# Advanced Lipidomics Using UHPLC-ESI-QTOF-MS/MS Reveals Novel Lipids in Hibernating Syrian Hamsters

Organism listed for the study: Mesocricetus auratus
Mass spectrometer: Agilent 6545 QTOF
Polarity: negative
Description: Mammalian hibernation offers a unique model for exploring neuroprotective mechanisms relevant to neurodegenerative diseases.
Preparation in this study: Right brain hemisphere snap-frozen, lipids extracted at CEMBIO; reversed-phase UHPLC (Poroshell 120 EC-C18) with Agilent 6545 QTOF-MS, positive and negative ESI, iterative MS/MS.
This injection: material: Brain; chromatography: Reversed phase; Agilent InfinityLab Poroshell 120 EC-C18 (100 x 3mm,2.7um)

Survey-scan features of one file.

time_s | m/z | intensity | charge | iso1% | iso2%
502 | 886.582 | 6.7e2 | - | - | -
502 | 838.552 | 1.4e3 | 1 | 35 | -
502 | 582.368 | 6.1e2 | - | - | -
503 | 887.568 | 1.3e3 | - | - | -
503 | 183.005 | 6.7e2 | - | - | -
503 | 809.511 | 6.1e2 | - | - | -
504 | 804.575 | 2.5e3 | - | - | -
504 | 147.004 | 1.1e3 | - | - | -
504 | 142.020 | 6.0e2 | - | - | -
504 | 768.554 | 3.4e3 | 1 | 53 | -
505 | 805.578 | 1.4e3 | - | - | -
506 | 860.591 | 1.7e3 | - | - | -
506 | 774.528 | 1.0e3 | - | - | -
506 | 878.602 | 3.8e3 | 1 | 52 | -
507 | 225.160 | 2.0e3 | - | - | -
507 | 861.594 | 1.0e3 | - | - | -
507 | 183.102 | 8.8e2 | - | - | -
508 | 509.376 | 6.1e2 | - | - | -
508 | 369.300 | 6.6e2 | - | - | -
508 | 792.553 | 6.4e2 | - | - | -
508 | 880.606 | 7.1e2 | - | - | -
508 | 170.833 | 6.9e2 | - | - | -
509 | 829.518 | 9.3e2 | - | - | -
509 | 910.517 | 7.9e2 | - | - | -
509 | 748.518 | 9.1e2 | - | - | -
509 | 102.965 | 6.4e2 | - | - | -
509 | 828.514 | 1.4e3 | - | - | -
509 | 116.972 | 6.4e2 | - | - | -
509 | 519.281 | 6.0e2 | - | - | -
510 | 968.606 | 6.0e2 | 1 | 47 | -
510 | 888.616 | 2.5e3 | 1 | 31 | -
510 | 470.278 | 1.6e3 | - | - | -
510 | 714.514 | 1.3e3 | - | - | -
510 | 790.532 | 6.5e2 | - | - | -
510 | 142.020 | 6.6e2 | - | - | -
511 | 747.515 | 3.3e3 | - | - | -
511 | 842.590 | 7.9e2 | - | - | -
511 | 788.558 | 8.4e2 | - | - | -
512 | 180.974 | 7.3e2 | - | - | -
512 | 469.297 | 8.0e2 | - | - | -
512 | 776.524 | 7.7e2 | - | - | -
512 | 889.635 | 7.0e2 | - | - | -
513 | 511.017 | 1.3e3 | - | - | -
513 | 787.556 | 1.7e3 | - | - | -
513 | 143.991 | 8.7e2 | - | - | -
514 | 728.531 | 2.2e3 | - | - | -
514 | 110.007 | 6.3e2 | - | - | -
515 | 168.972 | 2.4e3 | - | - | -
515 | 729.534 | 6.6e2 | - | - | -
516 | 751.528 | 1.7e3 | - | - | -
516 | 167.976 | 8.3e2 | - | - | -
516 | 352.998 | 5.9e2 | - | - | -
516 | 866.584 | 6.5e2 | - | - | -
516 | 675.021 | 6.2e2 | - | - | -
517 | 941.003 | 2.4e3 | - | - | -
517 | 946.573 | 8.1e2 | - | - | -
517 | 858.525 | 7.3e2 | - | - | -
517 | 340.203 | 6.9e2 | - | - | -
518 | 836.544 | 1.6e3 | - | - | -
518 | 185.081 | 7.4e2 | - | - | -
518 | 752.530 | 9.8e2 | - | - | -
518 | 146.967 | 7.3e2 | - | - | -
519 | 116.928 | 1.4e3 | - | - | -
519 | 945.567 | 1.0e3 | - | - | -
519 | 1006.008 | 6.2e2 | - | - | -
520 | 79.965 | 5.8e2 | - | - | -
521 | 681.530 | 5.8e2 | - | - | -
521 | 158.938 | 6.4e2 | - | - | -
522 | 101.933 | 1.3e3 | - | - | -
523 | 837.544 | 1.5e3 | - | - | -
523 | 98.939 | 7.2e2 | - | - | -
523 | 156.943 | 6.1e2 | - | - | -
523 | 839.596 | 6.1e2 | - | - | -
524 | 826.547 | 7.7e2 | - | - | -
524 | 172.998 | 7.6e2 | - | - | -
524 | 824.508 | 7.6e2 | - | - | -
524 | 1070.594 | 6.6e2 | - | - | -
525 | 838.546 | 7.5e2 | - | - | -
525 | 885.610 | 2.2e3 | - | - | -
525 | 967.613 | 1.1e3 | - | - | -
525 | 902.565 | 2.3e3 | - | - | -
525 | 874.534 | 1.6e3 | 1 | 61 | -
525 | 809.595 | 1.6e3 | 1 | 35 | -
525 | 904.570 | 6.9e2 | - | - | -
525 | 842.613 | 6.2e2 | - | - | -
525 | 804.610 | 2.0e3 | - | - | -
525 | 822.511 | 6.4e2 | 1 | 53 | -
526 | 824.586 | 1.9e3 | - | - | -
526 | 127.075 | 5.8e2 | - | - | -
526 | 808.591 | 3.9e3 | - | - | -
526 | 966.610 | 1.9e3 | - | - | -
526 | 788.585 | 1.8e3 | - | - | -
526 | 906.589 | 1.3e3 | 1 | 49 | -
526 | 389.290 | 6.6e2 | - | - | -
526 | 768.579 | 6.3e2 | 1 | 48 | 44
526 | 870.646 | 5.9e2 | - | - | -
526 | 988.591 | 1.6e3 | - | - | -
526 | 829.602 | 3.3e3 | 1 | 32 | 11
526 | 781.561 | 2.4e3 | 1 | 53 | -
526 | 903.568 | 1.3e3 | - | - | -
526 | 825.589 | 1.0e3 | 1 | 37 | -
527 | 827.601 | 1.9e3 | - | - | -
527 | 1112.583 | 6.2e2 | - | - | -
527 | 989.595 | 8.6e2 | - | - | -
527 | 789.590 | 9.0e2 | 1 | 42 | -
527 | 813.569 | 6.4e2 | - | - | -
527 | 764.522 | 1.3e3 | - | - | -
527 | 745.592 | 1.1e3 | - | - | -
528 | 593.019 | 1.0e3 | - | - | -
528 | 905.620 | 8.2e2 | - | - | -
528 | 468.281 | 2.0e3 | - | - | -
528 | 864.610 | 9.5e2 | - | - | -
529 | 99.971 | 1.3e3 | - | - | -
529 | 749.531 | 8.5e2 | - | - | -
529 | 521.274 | 9.8e2 | 1 | 44 | -
530 | 904.617 | 1.2e3 | - | - | -
530 | 167.976 | 6.3e2 | - | - | -
530 | 748.528 | 1.1e3 | - | - | -
530 | 89.024 | 6.6e2 | - | - | -
531 | 427.017 | 7.2e2 | - | - | -
531 | 182.970 | 6.4e2 | - | - | -
532 | 715.972 | 9.0e2 | - | - | -
534 | 669.458 | 5.8e2 | - | - | -
534 | 616.430 | 9.5e2 | 1 | 36 | 92
534 | 116.972 | 6.4e2 | - | - | -
534 | 723.515 | 1.6e3 | - | - | -
534 | 61.989 | 3.6e3 | - | - | -
535 | 575.482 | 1.8e3 | 1 | 25 | -
535 | 158.975 | 1.1e3 | - | - | -
535 | 130.943 | 8.7e2 | - | - | -
535 | 120.039 | 6.6e2 | - | - | -
535 | 668.455 | 9.9e2 | - | - | -
535 | 696.486 | 9.0e2 | - | - | -
535 | 538.510 | 8.8e2 | - | - | -
535 | 722.512 | 3.1e3 | - | - | -
535 | 84.011 | 1.3e3 | - | - | -
535 | 468.281 | 1.0e3 | - | - | -
535 | 582.508 | 5.8e2 | - | - | -
535 | 804.515 | 7.2e2 | 1 | 73 | -
536 | 110.007 | 6.7e2 | - | - | -
537 | 623.523 | 2.9e3 | - | - | -
537 | 621.523 | 1.8e3 | - | - | -
537 | 792.744 | 7.1e2 | - | - | -
537 | 702.515 | 7.3e2 | - | - | -
538 | 652.504 | 1.1e3 | - | - | -
538 | 820.775 | 6.4e2 | 1 | 67 | -
538 | 471.334 | 8.7e2 | - | - | -
538 | 624.525 | 6.3e2 | - | - | -
538 | 979.612 | 6.2e2 | - | - | -
538 | 271.227 | 5.8e2 | - | - | -
539 | 1117.623 | 1.2e3 | - | - | -
539 | 154.947 | 6.9e2 | - | - | -
539 | 1057.601 | 6.3e2 | - | - | -
539 | 701.511 | 1.7e3 | - | - | -
539 | 975.599 | 9.9e2 | - | - | -
540 | 1035.620 | 2.7e3 | - | - | -
540 | 894.600 | 8.1e2 | - | - | -
540 | 830.490 | 8.0e2 | - | - | -
540 | 1118.626 | 7.7e2 | - | - | -
540 | 811.592 | 1.2e3 | 1 | 59 | 29
540 | 87.045 | 1.1e3 | - | - | -
540 | 814.605 | 1.0e3 | - | - | -
540 | 726.505 | 1.0e3 | - | - | -
540 | 101.060 | 6.0e2 | - | - | -
540 | 815.606 | 2.9e3 | - | - | -
540 | 897.609 | 1.2e3 | 1 | 48 | -
540 | 813.529 | 8.4e2 | 1 | 50 | -
540 | 890.600 | 8.1e2 | - | - | -
540 | 715.574 | 6.4e2 | - | - | -
541 | 775.548 | 3.0e3 | 1 | 51 | -
541 | 752.521 | 8.6e2 | - | - | -
541 | 1036.624 | 1.6e3 | - | - | -
541 | 893.596 | 1.6e3 | - | - | -
541 | 955.624 | 1.3e3 | - | - | -
541 | 765.567 | 1.2e3 | 1 | 53 | 55
541 | 1520.208 | 8.5e2 | 1 | 79 | -
541 | 847.569 | 8.0e2 | - | - | -
541 | 644.502 | 6.1e2 | - | - | -
541 | 873.621 | 2.2e3 | - | - | -
541 | 816.609 | 1.3e3 | 1 | 32 | -
541 | 810.564 | 8.3e2 | - | - | -
542 | 624.504 | 8.4e2 | - | - | -
542 | 393.317 | 5.9e2 | - | - | -
542 | 145.050 | 5.8e2 | - | - | -
542 | 671.502 | 6.9e2 | - | - | -
543 | 763.528 | 8.0e2 | 1 | 61 | -
543 | 1606.178 | 8.1e2 | - | - | -
544 | 772.558 | 8.3e2 | 1 | 54 | -
544 | 1523.172 | 1.5e3 | 1 | 99 | 60
545 | 1605.174 | 7.3e2 | - | - | -
545 | 408.284 | 7.2e2 | - | - | -
545 | 398.265 | 3.9e3 | - | - | -
545 | 718.538 | 6.2e2 | - | - | -
546 | 983.017 | 9.5e2 | - | - | -
546 | 768.531 | 1.3e3 | - | - | -
546 | 1608.138 | 1.1e3 | - | - | -
546 | 796.584 | 8.5e2 | - | - | -
547 | 1526.136 | 2.2e3 | - | - | -
547 | 1528.141 | 1.0e3 | - | - | -
547 | 850.533 | 8.8e2 | - | - | -
547 | 890.555 | 6.4e2 | - | - | -
547 | 877.554 | 7.9e2 | - | - | -
547 | 830.526 | 6.2e2 | - | - | -
547 | 838.559 | 1.6e3 | - | - | -
548 | 1609.141 | 1.0e3 | 1 | 54 | -
548 | 978.562 | 5.9e2 | - | - | -
548 | 1527.138 | 2.2e3 | - | - | -
548 | 729.468 | 1.7e3 | - | - | -
548 | 817.574 | 8.2e2 | - | - | -
548 | 795.582 | 3.2e3 | - | - | -
548 | 1039.587 | 1.7e3 | 1 | 38 | -
548 | 896.559 | 1.4e3 | - | - | -
548 | 769.535 | 6.7e2 | - | - | -
549 | 730.471 | 7.9e2 | - | - | -
550 | 748.528 | 7.2e2 | 1 | 62 | -
550 | 832.533 | 7.2e2 | - | - | -
550 | 915.455 | 6.9e2 | - | - | -
550 | 839.562 | 1.0e3 | - | - | -
551 | 768.598 | 2.1e3 | - | - | -
551 | 833.452 | 1.1e3 | 1 | 56 | -
551 | 983.016 | 8.3e2 | - | - | -
551 | 1120.586 | 9.5e2 | 1 | 63 | -
551 | 828.619 | 6.9e2 | - | - | -
551 | 1038.584 | 2.8e3 | - | - | -
552 | 127.076 | 6.5e2 | - | - | -
552 | 841.612 | 7.1e2 | - | - | -
552 | 974.533 | 7.8e2 | - | - | -
553 | 770.530 | 6.3e2 | - | - | -
553 | 740.522 | 9.6e2 | 1 | 41 | -
553 | 687.544 | 7.6e2 | - | - | -
554 | 698.519 | 1.6e3 | 1 | 46 | -
554 | 840.608 | 1.3e3 | - | - | -
554 | 769.602 | 1.1e3 | - | - | -
554 | 151.995 | 9.7e2 | - | - | -
554 | 152.992 | 1.6e3 | - | - | -
554 | 888.622 | 1.2e3 | - | - | -
554 | 628.550 | 6.4e2 | - | - | -
554 | 187.097 | 6.0e2 | - | - | -
555 | 892.529 | 1.5e3 | 1 | 54 | -
555 | 389.291 | 6.0e2 | - | - | -
555 | 697.517 | 2.7e3 | - | - | -
555 | 889.625 | 7.5e2 | - | - | -
555 | 810.526 | 3.4e3 | 1 | 51 | 20
555 | 864.611 | 6.1e2 | 1 | 47 | -
556 | 673.517 | 1.5e3 | 1 | 42 | -
556 | 982.994 | 1.3e3 | - | - | -
557 | 811.606 | 9.4e2 | - | - | -
557 | 765.565 | 7.2e2 | - | - | -
557 | 974.609 | 5.9e2 | 1 | 55 | -
557 | 812.603 | 3.7e3 | 1 | 47 | 16
557 | 840.582 | 2.1e3 | 1 | 55 | -
557 | 213.058 | 8.3e2 | - | - | -
558 | 790.590 | 2.2e3 | 1 | 38 | -
558 | 892.606 | 2.1e3 | 1 | 63 | -
558 | 868.611 | 1.8e3 | - | - | -
558 | 724.526 | 6.1e2 | 1 | 62 | -
558 | 950.614 | 6.0e2 | - | - | -
558 | 772.590 | 6.4e2 | 1 | 46 | -
559 | 983.016 | 8.2e2 | - | - | -
559 | 869.615 | 8.6e2 | - | - | -
560 | 580.395 | 1.4e3 | - | - | -
560 | 399.269 | 1.3e3 | - | - | -
560 | 842.589 | 6.3e2 | - | - | -
560 | 788.615 | 3.5e3 | - | - | -
560 | 722.505 | 5.8e2 | - | - | -
560 | 728.594 | 8.3e2 | - | - | -
561 | 647.539 | 2.1e3 | - | - | -
561 | 650.540 | 9.1e2 | - | - | -
561 | 85.008 | 3.6e3 | - | - | -
561 | 840.711 | 9.1e2 | - | - | -
562 | 854.726 | 6.0e2 | - | - | -
562 | 794.609 | 6.1e2 | - | - | -
562 | 582.526 | 1.0e3 | - | - | -
562 | 796.546 | 8.0e2 | 1 | 38 | -
563 | 678.519 | 1.6e3 | - | - | -
563 | 649.538 | 3.2e3 | - | - | -
563 | 1662.174 | 7.6e2 | - | - | -
563 | 847.795 | 6.6e2 | - | - | -
563 | 746.568 | 6.1e2 | - | - | -
564 | 1580.172 | 2.0e3 | - | - | -
564 | 608.524 | 1.4e3 | 1 | 52 | -
564 | 795.550 | 8.5e2 | - | - | -
564 | 846.790 | 7.0e2 | - | - | -
564 | 1581.173 | 9.2e2 | - | - | -
565 | 744.554 | 9.2e2 | - | - | -
565 | 755.483 | 1.6e3 | - | - | -
565 | 590.512 | 6.4e2 | - | - | -
565 | 1660.168 | 1.5e3 | 1 | 101 | -
565 | 690.507 | 9.7e2 | - | - | -
565 | 843.588 | 9.5e2 | - | - | -
565 | 581.394 | 8.3e2 | - | - | -
565 | 856.542 | 6.9e2 | - | - | -
566 | 579.393 | 2.9e3 | - | - | -
566 | 822.599 | 1.1e3 | - | - | -
566 | 84.011 | 9.0e2 | - | - | -
567 | 794.547 | 1.6e3 | - | - | -
567 | 621.473 | 2.7e3 | - | - | -
567 | 767.542 | 1.0e3 | - | - | -
567 | 882.546 | 6.9e2 | - | - | -
567 | 983.018 | 1.1e3 | - | - | -
568 | 507.354 | 9.9e2 | - | - | -
568 | 876.549 | 8.8e2 | - | - | -
568 | 822.570 | 7.3e2 | - | - | -
568 | 657.509 | 6.0e2 | - | - | -
569 | 916.569 | 8.6e2 | - | - | -
569 | 766.538 | 1.9e3 | - | - | -
569 | 858.548 | 8.3e2 | - | - | -
569 | 756.486 | 7.6e2 | - | - | -
570 | 837.486 | 7.4e2 | - | - | -
570 | 922.575 | 1.1e3 | 1 | 70 | -
570 | 903.570 | 8.6e2 | 1 | 79 | -
570 | 622.478 | 1.2e3 | - | - | -
571 | 1064.599 | 2.8e3 | - | - | -
571 | 1004.578 | 7.1e2 | - | - | -
571 | 253.082 | 6.1e2 | - | - | -
571 | 1146.602 | 1.1e3 | 1 | 69 | -
571 | 621.528 | 6.2e2 | - | - | -
572 | 1065.602 | 1.8e3 | 1 | 41 | -
572 | 859.468 | 1.3e3 | - | - | -
573 | 529.461 | 9.5e2 | - | - | -
573 | 620.525 | 1.2e3 | - | - | -
573 | 958.550 | 5.9e2 | - | - | -
573 | 941.471 | 7.1e2 | 1 | 53 | -
574 | 410.279 | 1.2e3 | - | - | -
574 | 814.559 | 1.3e3 | - | - | -
574 | 903.569 | 6.3e2 | - | - | -
575 | 111.004 | 1.4e3 | - | - | -
575 | 815.563 | 8.1e2 | - | - | -
575 | 469.301 | 1.1e3 | - | - | -
576 | 453.393 | 6.6e2 | - | - | -
576 | 185.154 | 5.9e2 | - | - | -
576 | 875.522 | 5.8e2 | - | - | -
578 | 954.544 | 2.7e3 | - | - | -
578 | 1036.547 | 1.3e3 | 1 | 56 | -
578 | 279.232 | 6.6e2 | - | - | -
578 | 898.536 | 9.1e2 | 1 | 59 | -
578 | 1118.549 | 6.7e2 | - | - | -
579 | 782.574 | 6.7e2 | - | - | -
579 | 666.296 | 6.3e2 | - | - | -
579 | 955.548 | 1.5e3 | - | - | -
579 | 808.597 | 9.4e2 | - | - | -
579 | 123.968 | 8.0e2 | - | - | -
579 | 744.599 | 2.6e3 | 1 | 51 | 16
580 | 804.620 | 8.3e2 | - | - | -
580 | 781.579 | 6.3e2 | - | - | -
580 | 293.176 | 1.9e3 | - | - | -
580 | 846.612 | 1.1e3 | - | - | -
581 | 523.453 | 6.0e2 | - | - | -
581 | 960.605 | 1.8e3 | - | - | -
581 | 319.230 | 8.8e2 | - | - | -
581 | 830.614 | 8.6e2 | - | - | -
581 | 845.609 | 3.0e3 | - | - | -
581 | 1008.608 | 1.2e3 | 1 | 55 | 25
581 | 780.575 | 1.2e3 | - | - | -
581 | 1068.623 | 8.3e2 | - | - | -
581 | 881.608 | 1.7e3 | - | - | -
581 | 807.594 | 1.5e3 | - | - | -
581 | 810.605 | 6.8e2 | - | - | -
582 | 409.277 | 3.7e3 | - | - | -
582 | 961.608 | 1.1e3 | - | - | -
582 | 291.199 | 1.9e3 | - | - | -
582 | 305.215 | 1.6e3 | - | - | -
582 | 987.624 | 2.0e3 | - | - | -
582 | 1090.608 | 8.5e2 | - | - | -
583 | 411.347 | 7.1e2 | - | - | -
583 | 221.154 | 6.0e2 | - | - | -
583 | 277.184 | 2.2e3 | 1 | 24 | -
583 | 711.532 | 9.1e2 | - | - | -
583 | 986.620 | 3.3e3 | - | - | -
583 | 927.611 | 1.1e3 | - | - | -
584 | 451.328 | 8.3e2 | - | - | -
584 | 988.625 | 7.4e2 | - | - | -
584 | 158.975 | 6.5e2 | - | - | -
585 | 689.512 | 1.3e3 | 1 | 51 | -
585 | 800.529 | 6.5e2 | - | - | -
585 | 598.540 | 3.3e3 | 1 | 45 | -
585 | 601.513 | 7.0e2 | 1 | 45 | -
585 | 607.485 | 7.3e2 | - | - | -
585 | 798.525 | 3.9e3 | 1 | 45 | -
585 | 926.599 | 1.8e3 | - | - | -
585 | 468.281 | 1.7e3 | - | - | -
585 | 824.522 | 6.3e2 | - | - | -
585 | 127.076 | 6.0e2 | - | - | -
586 | 297.279 | 6.6e2 | - | - | -
586 | 718.529 | 2.1e3 | 1 | 21 | -
586 | 880.529 | 1.9e3 | 1 | 45 | 18
587 | 962.531 | 8.3e2 | - | - | -
587 | 765.543 | 1.4e3 | 1 | 53 | -
587 | 951.612 | 6.9e2 | 1 | 50 | -
588 | 253.082 | 6.5e2 | - | - | -
589 | 870.610 | 8.3e2 | - | - | -
590 | 950.608 | 1.0e3 | - | - | -
590 | 812.624 | 6.9e2 | - | - | -
590 | 868.606 | 3.7e3 | 1 | 54 | -
590 | 124.967 | 7.3e2 | - | - | -
590 | 89.024 | 6.9e2 | - | - | -
591 | 1032.611 | 6.2e2 | - | - | -
591 | 519.281 | 6.0e2 | - | - | -
591 | 151.995 | 1.7e3 | - | - | -
591 | 65.002 | 7.4e2 | - | - | -
